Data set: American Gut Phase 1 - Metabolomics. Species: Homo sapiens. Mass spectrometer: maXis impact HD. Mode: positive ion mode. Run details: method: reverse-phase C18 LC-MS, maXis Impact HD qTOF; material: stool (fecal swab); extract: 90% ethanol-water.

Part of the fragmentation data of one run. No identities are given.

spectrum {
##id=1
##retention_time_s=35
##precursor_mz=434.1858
# m/z|height
434.1890|1.000
169.0951|0.108
432.2023|0.092
246.0348|0.089
297.0350|0.064
239.1170|0.053
159.0672|0.050
357.0607|0.049
227.1632|0.046
267.1733|0.046
136.9273|0.045
230.0507|0.045
127.0854|0.044
219.1368|0.044
240.1423|0.044
176.9811|0.043
197.9954|0.043
280.0434|0.043
306.1678|0.043
329.0247|0.043
420.1389|0.041
86.0965|0.040
}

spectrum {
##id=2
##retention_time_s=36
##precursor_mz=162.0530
# m/z|height
162.0536|1.000
144.0437|0.113
135.0588|0.091
121.0188|0.071
113.0335|0.060
148.0334|0.059
142.9554|0.051
146.0578|0.048
92.0543|0.043
119.0018|0.034
140.0023|0.034
92.9412|0.031
}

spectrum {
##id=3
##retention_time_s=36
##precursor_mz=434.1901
# m/z|height
434.1862|1.000
201.0645|0.109
169.1017|0.084
416.1761|0.067
323.1604|0.066
127.0900|0.064
387.9920|0.064
210.0686|0.062
390.0411|0.059
432.1777|0.059
202.0988|0.056
247.1169|0.053
209.0552|0.052
257.1964|0.049
297.0374|0.049
363.0542|0.049
306.0245|0.046
114.0769|0.044
127.0302|0.044
212.0893|0.044
240.0843|0.044
405.7939|0.043
}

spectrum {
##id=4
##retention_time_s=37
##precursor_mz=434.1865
# m/z|height
434.1890|1.000
169.0952|0.146
392.1819|0.097
201.0689|0.085
306.1207|0.079
323.1538|0.072
268.0171|0.071
162.0611|0.064
199.0626|0.055
288.1087|0.055
276.0460|0.052
115.8609|0.051
210.7675|0.051
153.0371|0.049
240.1757|0.049
230.1345|0.048
245.0331|0.048
324.1530|0.048
209.0847|0.045
222.1576|0.044
311.2050|0.044
170.1306|0.043
}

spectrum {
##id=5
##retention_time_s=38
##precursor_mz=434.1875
# m/z|height
434.1850|1.000
169.0912|0.133
272.1430|0.077
159.0565|0.076
201.0635|0.056
259.1638|0.045
392.1593|0.043
200.0885|0.041
240.1693|0.041
323.1479|0.040
390.2007|0.040
183.1174|0.039
103.1221|0.036
116.9830|0.036
266.1168|0.036
97.0628|0.035
171.1170|0.035
378.9865|0.035
231.0732|0.033
153.0378|0.031
229.0172|0.031
319.0605|0.031
}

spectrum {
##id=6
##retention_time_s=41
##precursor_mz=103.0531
# m/z|height
103.0531|1.000
102.0446|0.029
103.0087|0.016
103.0846|0.013
}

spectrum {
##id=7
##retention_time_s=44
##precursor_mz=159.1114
# m/z|height
159.1121|1.000
100.0775|0.267
113.1037|0.189
125.0010|0.176
86.0588|0.173
140.0694|0.109
116.9767|0.093
106.9831|0.091
86.0934|0.073
113.9658|0.071
88.0716|0.069
101.0765|0.067
146.9560|0.064
98.0632|0.062
114.0958|0.060
115.0724|0.058
129.1038|0.049
153.9507|0.047
}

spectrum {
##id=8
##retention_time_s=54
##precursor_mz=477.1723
# m/z|height
276.0733|1.000
146.0126|0.615
128.0002|0.593
242.0989|0.548
217.1027|0.474
258.0659|0.341
299.0671|0.333
459.1739|0.333
339.1583|0.311
246.0714|0.274
117.9408|0.252
277.0822|0.244
218.0733|0.237
269.0372|0.230
194.0926|0.222
250.0715|0.207
257.1044|0.207
216.0218|0.200
156.0008|0.193
220.0116|0.193
372.0157|0.193
260.0808|0.185
}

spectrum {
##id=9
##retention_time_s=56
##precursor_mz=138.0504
# m/z|height
126.0421|1.000
117.0390|0.258
135.0503|0.217
138.0515|0.131
113.0336|0.099
110.9760|0.064
112.0847|0.051
}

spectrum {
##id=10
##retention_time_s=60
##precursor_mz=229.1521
# m/z|height
229.1528|1.000
170.1126|0.231
163.9374|0.217
184.1189|0.177
170.0106|0.158
133.0327|0.145
206.0796|0.145
86.0937|0.131
164.1002|0.131
202.2139|0.131
186.9579|0.118
173.0727|0.113
179.0450|0.113
211.0956|0.109
128.0694|0.091
130.0704|0.091
}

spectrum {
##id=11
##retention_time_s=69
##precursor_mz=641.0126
# m/z|height
275.9985|1.000
223.0826|0.914
408.1057|0.914
383.0311|0.885
500.1983|0.857
311.9258|0.828
639.1290|0.828
354.0806|0.800
539.0265|0.800
403.1438|0.771
484.0927|0.743
492.8035|0.743
499.9950|0.743
306.0627|0.714
401.0476|0.714
626.1717|0.714
157.0370|0.685
335.0180|0.685
528.9593|0.685
557.6301|0.685
363.0347|0.628
327.1471|0.600
}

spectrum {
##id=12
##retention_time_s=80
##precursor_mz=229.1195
# m/z|height
211.1035|1.000
204.9715|0.889
182.0851|0.760
107.9482|0.611
130.0969|0.611
178.9670|0.593
181.9544|0.556
128.9520|0.537
184.1155|0.500
86.0942|0.482
83.0855|0.444
183.1096|0.444
84.0420|0.408
117.9323|0.408
173.9560|0.408
134.0096|0.389
163.9393|0.389
204.9128|0.370
145.9271|0.352
152.0399|0.334
204.8945|0.296
}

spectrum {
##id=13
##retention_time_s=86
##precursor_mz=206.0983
# m/z|height
188.0687|1.000
146.0589|0.327
144.0801|0.145
189.0711|0.120
159.0916|0.104
118.0665|0.087
117.0565|0.070
190.0788|0.055
119.0661|0.042
}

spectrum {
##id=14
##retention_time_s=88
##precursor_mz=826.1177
# m/z|height
622.0259|1.000
188.0694|0.217
205.0989|0.215
621.9686|0.122
654.1334|0.085
429.9189|0.081
231.7703|0.079
478.0053|0.076
738.6014|0.076
468.0189|0.074
269.9374|0.072
435.1201|0.069
623.0453|0.069
622.2560|0.067
644.0013|0.067
206.1017|0.065
392.9258|0.065
227.9583|0.062
446.1194|0.062
125.9891|0.060
189.0748|0.058
145.0826|0.055
}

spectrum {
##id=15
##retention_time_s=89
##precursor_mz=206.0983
# m/z|height
188.0682|1.000
146.0589|0.399
159.0887|0.144
144.0812|0.115
189.0717|0.106
118.0637|0.085
170.0576|0.048
143.0723|0.041
}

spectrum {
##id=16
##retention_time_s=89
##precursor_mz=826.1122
# m/z|height
622.0275|1.000
205.0964|0.266
188.0678|0.143
540.0065|0.139
212.9127|0.119
322.9717|0.089
623.0728|0.081
623.0248|0.076
310.9959|0.074
309.3499|0.070
203.0692|0.066
183.9529|0.064
489.4143|0.064
568.4561|0.064
426.7845|0.062
466.0430|0.062
311.9407|0.060
349.9644|0.060
657.4644|0.058
202.0483|0.056
289.9388|0.056
395.4846|0.056
}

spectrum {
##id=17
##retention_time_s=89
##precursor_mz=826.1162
# m/z|height
622.0242|1.000
188.0701|0.385
205.0955|0.187
540.0073|0.100
528.4467|0.084
623.0392|0.077
473.2336|0.075
690.6759|0.073
207.1058|0.069
475.9933|0.067
621.9484|0.067
225.0873|0.065
146.0596|0.063
352.9298|0.063
281.9612|0.059
644.0266|0.059
469.7858|0.057
274.9270|0.051
492.1714|0.051
530.0435|0.049
659.0667|0.049
189.0506|0.047
}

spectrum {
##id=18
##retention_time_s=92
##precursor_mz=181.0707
# m/z|height
181.0684|1.000
139.9618|0.263
158.9760|0.171
95.9693|0.123
157.9795|0.113
176.9771|0.113
141.0504|0.099
131.9741|0.096
121.0669|0.092
84.0869|0.082
141.9464|0.078
169.0290|0.078
124.0374|0.072
142.0570|0.072
111.9652|0.061
159.9700|0.058
}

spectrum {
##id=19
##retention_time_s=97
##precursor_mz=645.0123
# m/z|height
189.0880|1.000
367.8814|0.745
512.0892|0.745
525.5690|0.723
442.2000|0.681
185.0441|0.617
364.0564|0.595
331.9373|0.574
474.0972|0.574
247.0853|0.553
394.7366|0.553
297.0643|0.511
641.9836|0.511
384.9683|0.489
283.9093|0.468
643.2363|0.468
238.0756|0.447
427.1293|0.447
477.1046|0.447
436.9054|0.404
460.5134|0.404
527.1057|0.404
}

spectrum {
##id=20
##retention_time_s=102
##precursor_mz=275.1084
# m/z|height
275.1095|1.000
251.9987|0.113
234.9790|0.095
129.1015|0.082
170.1187|0.071
273.0732|0.071
217.1026|0.068
157.1040|0.058
162.0188|0.057
257.1266|0.057
240.0754|0.053
101.0574|0.051
262.0822|0.051
116.0686|0.049
247.1369|0.047
196.9857|0.046
231.0799|0.046
233.0884|0.046
180.9599|0.042
168.0841|0.040
132.9565|0.038
210.9657|0.036
}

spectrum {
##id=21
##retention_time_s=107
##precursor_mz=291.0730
# m/z|height
289.0880|1.000
133.0231|0.158
231.1254|0.147
207.0536|0.140
289.1598|0.140
151.0133|0.133
97.0055|0.126
271.0778|0.126
131.0838|0.122
171.9717|0.119
200.9324|0.115
152.0672|0.111
218.0854|0.111
133.0510|0.104
190.0844|0.101
203.0558|0.097
208.0492|0.094
274.0523|0.090
275.0343|0.090
159.0787|0.086
161.0578|0.086
195.0531|0.086
}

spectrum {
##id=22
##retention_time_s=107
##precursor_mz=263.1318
# m/z|height
261.1295|1.000
263.1344|0.341
}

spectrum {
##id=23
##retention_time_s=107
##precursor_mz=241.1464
# m/z|height
134.0898|1.000
89.0579|0.784
133.0825|0.747
90.0627|0.574
239.1419|0.327
151.0951|0.244
178.1151|0.127
92.0801|0.120
177.1074|0.117
135.0850|0.111
105.0726|0.093
108.0738|0.093
210.0379|0.083
216.9286|0.083
107.0702|0.080
129.1011|0.080
155.0821|0.080
223.0598|0.080
179.1178|0.077
225.1755|0.077
223.1404|0.074
149.0208|0.068
}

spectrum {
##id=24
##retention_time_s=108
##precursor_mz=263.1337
# m/z|height
261.1292|1.000
263.1365|0.254
}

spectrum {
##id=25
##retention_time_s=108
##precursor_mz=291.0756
# m/z|height
289.0890|1.000
159.0356|0.157
106.9855|0.111
136.0745|0.111
156.0023|0.108
81.0303|0.105
115.0018|0.105
99.0087|0.098
215.1032|0.098
253.1482|0.098
247.1041|0.092
274.1418|0.089
85.0677|0.086
177.0402|0.086
243.1530|0.077
163.0252|0.074
174.1474|0.074
226.9533|0.074
159.0759|0.071
228.1992|0.071
248.1484|0.071
202.0157|0.068
}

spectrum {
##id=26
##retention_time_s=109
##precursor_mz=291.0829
# m/z|height
289.0914|1.000
291.0802|0.833
221.0694|0.216
182.0813|0.176
231.0783|0.158
138.1727|0.137
212.0662|0.125
115.0064|0.103
247.1101|0.103
163.0226|0.100
280.1189|0.100
174.0878|0.097
243.1517|0.091
247.0177|0.091
86.0907|0.088
222.0202|0.088
255.0948|0.088
207.0534|0.085
249.0672|0.085
273.0980|0.085
216.1096|0.082
249.1661|0.082
}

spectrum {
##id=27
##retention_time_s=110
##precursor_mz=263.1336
# m/z|height
261.1304|1.000
263.1341|0.190
}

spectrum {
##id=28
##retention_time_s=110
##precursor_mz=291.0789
# m/z|height
289.0874|1.000
291.0783|0.491
159.0397|0.117
221.0707|0.107
134.9485|0.100
158.0687|0.097
231.0852|0.095
205.0193|0.087
139.0011|0.085
243.9123|0.085
247.1104|0.085
130.0471|0.072
136.0783|0.072
202.1014|0.072
289.1196|0.072
118.9979|0.070
230.1062|0.067
161.9006|0.065
232.7735|0.065
255.0818|0.062
260.9070|0.062
86.0567|0.060
}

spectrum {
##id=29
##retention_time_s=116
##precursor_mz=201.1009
# m/z|height
201.1002|1.000
173.0752|0.119
128.9483|0.094
81.0478|0.052
140.9616|0.041
199.0847|0.035
87.0997|0.034
118.0720|0.034
149.0907|0.031
158.9595|0.030
84.0787|0.026
105.0307|0.026
115.9782|0.021
}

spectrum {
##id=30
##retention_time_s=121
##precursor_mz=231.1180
# m/z|height
231.1218|1.000
203.0780|0.159
197.0565|0.130
120.0800|0.123
202.1854|0.093
186.1416|0.090
135.0228|0.083
186.1137|0.083
208.8808|0.083
209.0000|0.083
95.0853|0.076
186.0741|0.070
180.0349|0.066
215.0722|0.060
212.1995|0.056
}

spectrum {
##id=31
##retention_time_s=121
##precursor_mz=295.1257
# m/z|height
166.0849|1.000
120.0823|0.275
293.1435|0.254
295.1299|0.171
136.0754|0.123
84.0452|0.093
86.0939|0.088
186.0882|0.083
232.0910|0.081
212.1072|0.079
121.0807|0.078
233.1006|0.072
86.1088|0.071
103.0520|0.065
167.0874|0.063
182.0816|0.062
210.0200|0.055
235.0860|0.053
131.0461|0.051
163.0891|0.051
202.0479|0.049
252.0826|0.049
}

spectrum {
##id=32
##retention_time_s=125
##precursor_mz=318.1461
# m/z|height
316.2037|1.000
86.0936|0.925
173.1285|0.792
238.1679|0.641
316.1474|0.623
169.0733|0.547
242.0734|0.547
227.0806|0.528
296.8564|0.509
303.0360|0.509
107.0470|0.491
153.0747|0.472
271.0555|0.472
271.1477|0.472
288.1016|0.472
140.0343|0.453
160.0883|0.453
245.0981|0.453
159.0613|0.434
187.0807|0.434
205.1000|0.434
226.0770|0.434
}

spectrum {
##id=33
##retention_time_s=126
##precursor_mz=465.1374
# m/z|height
465.1381|1.000
463.1595|0.234
120.0797|0.145
311.0208|0.135
462.2475|0.126
154.0562|0.120
346.0013|0.120
463.2253|0.120
305.1665|0.117
347.1624|0.117
272.9193|0.114
110.0717|0.108
99.0786|0.102
446.1975|0.102
202.0346|0.098
143.0343|0.095
143.0789|0.095
166.0875|0.092
195.0643|0.092
422.6823|0.092
303.1078|0.089
386.9427|0.089
}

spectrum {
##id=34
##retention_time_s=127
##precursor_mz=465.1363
# m/z|height
465.1410|1.000
283.1772|0.195
213.0919|0.141
139.0897|0.136
302.1909|0.124
377.1652|0.110
234.1295|0.104
247.0995|0.104
302.9773|0.102
120.0810|0.093
283.1026|0.090
239.0848|0.088
158.9649|0.085
217.1047|0.085
243.0935|0.085
281.2026|0.085
305.0966|0.085
314.1461|0.085
330.1432|0.085
357.0909|0.082
203.1014|0.079
291.0353|0.079
}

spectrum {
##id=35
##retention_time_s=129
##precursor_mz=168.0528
# m/z|height
168.0525|1.000
148.0556|0.214
126.0461|0.117
139.0503|0.108
159.0308|0.068
146.0442|0.062
155.0167|0.046
104.0317|0.044
147.8082|0.042
121.0807|0.040
125.9870|0.035
132.9801|0.034
116.9620|0.031
84.9594|0.029
161.9841|0.027
163.0253|0.027
133.9809|0.025
134.9697|0.022
}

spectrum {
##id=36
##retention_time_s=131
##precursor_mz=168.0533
# m/z|height
168.0535|1.000
139.0500|0.180
126.0444|0.154
148.0573|0.148
135.0466|0.094
145.0136|0.075
84.9585|0.053
146.0385|0.045
150.0892|0.044
79.0545|0.043
157.0382|0.042
161.0123|0.042
163.0269|0.042
148.0245|0.037
125.9834|0.036
133.0139|0.034
145.0526|0.033
135.0773|0.032
163.9996|0.032
117.9300|0.031
126.9573|0.025
160.9884|0.023
}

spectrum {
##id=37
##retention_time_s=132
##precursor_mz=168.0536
# m/z|height
168.0525|1.000
139.0522|0.445
84.9578|0.250
126.0442|0.124
156.0238|0.113
139.0303|0.104
143.9948|0.095
132.0422|0.093
134.0377|0.090
146.0390|0.088
82.0150|0.079
151.0352|0.077
148.0571|0.065
79.0509|0.063
126.0902|0.056
149.0185|0.056
108.0783|0.052
163.0078|0.052
165.0258|0.052
145.0195|0.043
117.1117|0.038
}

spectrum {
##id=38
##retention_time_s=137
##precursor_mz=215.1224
# m/z|height
215.1189|1.000
168.0800|0.109
186.0926|0.086
161.9461|0.077
175.0942|0.077
117.0529|0.075
145.0320|0.070
173.0708|0.066
169.1452|0.061
202.9903|0.061
188.0116|0.057
195.9264|0.052
196.1331|0.048
152.1039|0.038
}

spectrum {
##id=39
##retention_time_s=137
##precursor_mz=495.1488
# m/z|height
495.1467|1.000
493.1732|0.103
86.0977|0.085
475.0878|0.075
493.2397|0.069
485.1873|0.066
271.1130|0.064
375.2013|0.057
451.1886|0.057
163.0216|0.049
247.0725|0.049
262.1463|0.048
454.1097|0.046
142.9375|0.045
185.0038|0.045
301.8231|0.045
446.5075|0.045
109.0490|0.042
376.2098|0.042
332.1906|0.040
475.2047|0.040
215.1061|0.039
}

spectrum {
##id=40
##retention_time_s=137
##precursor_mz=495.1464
# m/z|height
495.1467|1.000
375.2045|0.100
195.0568|0.096
477.2634|0.096
265.1031|0.084
493.1125|0.079
302.1126|0.077
317.1168|0.071
129.1382|0.070
417.0923|0.068
269.1599|0.062
365.2059|0.062
217.1036|0.057
243.1261|0.055
432.6920|0.055
215.1334|0.054
347.7198|0.054
478.3265|0.054
203.0914|0.052
217.1326|0.052
376.1991|0.052
480.0981|0.052
}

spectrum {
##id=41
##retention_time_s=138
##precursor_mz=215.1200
# m/z|height
215.1179|1.000
188.1088|0.080
196.0997|0.075
198.1403|0.075
172.0662|0.072
195.0592|0.062
213.1464|0.062
159.0735|0.060
186.1181|0.060
146.0914|0.055
156.9758|0.055
193.9432|0.047
140.9619|0.045
182.0808|0.040
}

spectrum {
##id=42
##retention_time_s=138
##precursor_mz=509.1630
# m/z|height
509.1574|1.000
129.0916|0.163
89.0574|0.130
177.0521|0.130
324.1376|0.127
503.1864|0.125
492.1765|0.114
454.0001|0.111
410.1698|0.108
446.2156|0.108
491.2049|0.108
234.1008|0.100
363.1433|0.097
399.1638|0.097
232.0334|0.094
287.1930|0.094
375.9315|0.094
139.0829|0.091
265.0021|0.091
396.1354|0.091
450.7257|0.091
316.1511|0.089
}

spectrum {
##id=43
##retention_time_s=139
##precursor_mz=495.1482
# m/z|height
495.1495|1.000
183.0776|0.365
492.2036|0.101
262.1244|0.080
83.0519|0.068
311.1040|0.068
493.1858|0.064
86.0985|0.057
265.0924|0.052
179.1008|0.051
446.2095|0.051
119.0469|0.049
217.0911|0.049
477.2306|0.049
164.0930|0.048
167.1542|0.048
229.0964|0.048
349.1179|0.046
422.8179|0.046
126.0882|0.045
488.4760|0.045
493.2566|0.045
}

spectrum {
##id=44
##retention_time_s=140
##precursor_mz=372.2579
# m/z|height
327.2011|1.000
372.2580|0.849
133.0863|0.350
177.1134|0.276
328.2018|0.268
89.0575|0.255
349.0068|0.151
215.1367|0.127
175.0481|0.125
351.1429|0.117
195.0656|0.106
215.0002|0.103
248.0422|0.103
251.1077|0.101
255.1016|0.101
247.1357|0.096
229.0827|0.093
307.1306|0.093
106.0438|0.090
117.0719|0.088
230.0942|0.088
86.0955|0.085
}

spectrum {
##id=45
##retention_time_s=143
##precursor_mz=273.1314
# m/z|height
273.1303|1.000
107.0514|0.180
120.0809|0.145
166.0805|0.097
144.1217|0.063
99.0240|0.054
128.1054|0.053
257.1474|0.051
165.1247|0.048
271.2024|0.046
102.0515|0.044
81.0671|0.041
231.9963|0.039
271.1321|0.039
95.0232|0.037
158.1118|0.036
159.1350|0.036
171.0673|0.036
121.0824|0.034
258.1756|0.034
153.1256|0.031
253.0422|0.031
}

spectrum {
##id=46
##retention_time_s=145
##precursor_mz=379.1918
# m/z|height
377.1417|1.000
379.1934|0.306
319.1363|0.109
}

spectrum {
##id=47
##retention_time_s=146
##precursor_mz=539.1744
# m/z|height
539.1748|1.000
419.2201|0.148
537.2536|0.092
537.2092|0.083
536.2618|0.078
254.0936|0.070
536.3024|0.069
326.0889|0.067
523.2641|0.063
142.9367|0.060
439.2328|0.059
243.1244|0.056
274.1000|0.055
262.1372|0.047
221.1561|0.046
526.1767|0.046
536.1533|0.046
440.0349|0.045
536.2087|0.045
190.0683|0.043
353.2148|0.043
283.1263|0.041
}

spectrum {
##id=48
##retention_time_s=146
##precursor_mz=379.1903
# m/z|height
379.1906|1.000
377.1385|0.710
319.1331|0.161
182.9788|0.071
136.0715|0.061
137.0620|0.058
173.1270|0.053
352.1314|0.050
176.0701|0.045
242.1596|0.045
147.0358|0.043
160.0331|0.043
179.0703|0.042
117.0758|0.039
231.1134|0.038
285.6950|0.038
170.1189|0.037
247.1105|0.037
268.1185|0.037
261.1073|0.036
310.1145|0.036
205.0526|0.034
}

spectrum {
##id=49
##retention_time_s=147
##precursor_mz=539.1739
# m/z|height
539.1709|1.000
537.1467|0.126
439.2375|0.097
419.2155|0.085
537.1801|0.075
307.0942|0.064
445.2406|0.059
269.1048|0.056
341.0900|0.056
305.0781|0.054
96.0457|0.053
224.9856|0.053
229.0326|0.053
83.0482|0.051
185.0525|0.050
254.0662|0.050
427.3056|0.048
501.1750|0.048
180.1186|0.046
227.1143|0.046
508.7534|0.046
267.1169|0.045
}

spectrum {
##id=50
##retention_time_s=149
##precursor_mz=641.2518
# m/z|height
371.2262|1.000
133.0836|0.189
89.0585|0.181
372.2292|0.159
271.0314|0.154
156.0103|0.134
177.1108|0.098
}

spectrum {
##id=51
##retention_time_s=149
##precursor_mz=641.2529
# m/z|height
371.2260|1.000
133.0843|0.243
372.2300|0.192
89.0588|0.167
271.0312|0.164
156.0098|0.113
177.1101|0.104
}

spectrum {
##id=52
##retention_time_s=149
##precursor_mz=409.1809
# m/z|height
407.1883|1.000
409.1826|0.383
349.1808|0.120
}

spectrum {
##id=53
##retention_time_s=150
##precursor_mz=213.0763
# m/z|height
213.0735|1.000
183.0748|0.510
161.0667|0.375
205.0119|0.333
190.0665|0.330
147.0363|0.311
189.0437|0.234
126.0420|0.224
148.0359|0.218
179.0008|0.211
200.9837|0.205
191.0637|0.167
160.9868|0.163
136.0759|0.147
116.9631|0.138
182.0554|0.135
134.0731|0.119
139.0334|0.106
148.0556|0.103
202.8710|0.103
138.0299|0.099
152.0567|0.099
}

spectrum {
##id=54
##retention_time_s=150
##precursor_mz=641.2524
# m/z|height
371.2259|1.000
133.0847|0.203
372.2281|0.164
89.0581|0.150
271.0298|0.136
177.1112|0.113
156.0105|0.105
221.1375|0.041
}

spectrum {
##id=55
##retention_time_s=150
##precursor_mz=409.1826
# m/z|height
407.1874|1.000
409.1850|0.114
349.1820|0.113
}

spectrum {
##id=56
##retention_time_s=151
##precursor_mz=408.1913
# m/z|height
408.1915|1.000
349.1814|0.582
350.1865|0.090
}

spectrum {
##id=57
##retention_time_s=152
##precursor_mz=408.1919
# m/z|height
408.1914|1.000
349.1819|0.518
350.1838|0.101
}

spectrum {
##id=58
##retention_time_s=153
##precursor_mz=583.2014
# m/z|height
583.1986|1.000
464.2629|0.140
581.2795|0.127
581.2357|0.116
463.2559|0.110
136.0756|0.091
580.2699|0.079
558.0198|0.071
184.0962|0.062
273.1751|0.060
253.1092|0.059
318.0749|0.059
449.2348|0.057
483.2517|0.056
135.0718|0.052
195.0576|0.052
330.0270|0.052
230.1495|0.051
264.0823|0.051
318.1774|0.051
394.9727|0.051
241.1211|0.049
}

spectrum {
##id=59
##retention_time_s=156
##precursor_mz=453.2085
# m/z|height
453.2090|1.000
451.2142|0.746
393.2066|0.121
}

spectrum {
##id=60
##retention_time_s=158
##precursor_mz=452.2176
# m/z|height
452.2182|1.000
393.2094|0.487
394.2139|0.092
}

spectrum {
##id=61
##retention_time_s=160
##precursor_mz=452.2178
# m/z|height
452.2175|1.000
393.2080|0.520
394.2138|0.117
450.2328|0.028
}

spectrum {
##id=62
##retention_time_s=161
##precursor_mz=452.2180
# m/z|height
452.2184|1.000
393.2099|0.613
87.0989|0.055
394.2038|0.055
434.2485|0.050
268.1401|0.039
272.1228|0.037
191.0815|0.034
280.1802|0.034
375.6637|0.034
288.0568|0.033
450.0601|0.033
129.0995|0.032
321.1296|0.032
308.2010|0.031
301.1276|0.029
349.1743|0.029
166.0925|0.028
271.0476|0.028
362.6771|0.028
320.1858|0.027
380.7825|0.027
}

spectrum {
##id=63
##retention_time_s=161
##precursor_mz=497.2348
# m/z|height
497.2347|1.000
495.2404|0.070
133.0825|0.037
89.0576|0.027
495.1599|0.015
177.1066|0.014
253.1294|0.013
86.0966|0.013
215.1400|0.012
155.0641|0.012
394.2324|0.012
243.1124|0.011
323.1498|0.011
227.1009|0.011
249.1154|0.011
215.0484|0.010
299.0251|0.010
195.1148|0.010
271.1384|0.010
255.0411|0.009
347.1541|0.009
364.0270|0.009
}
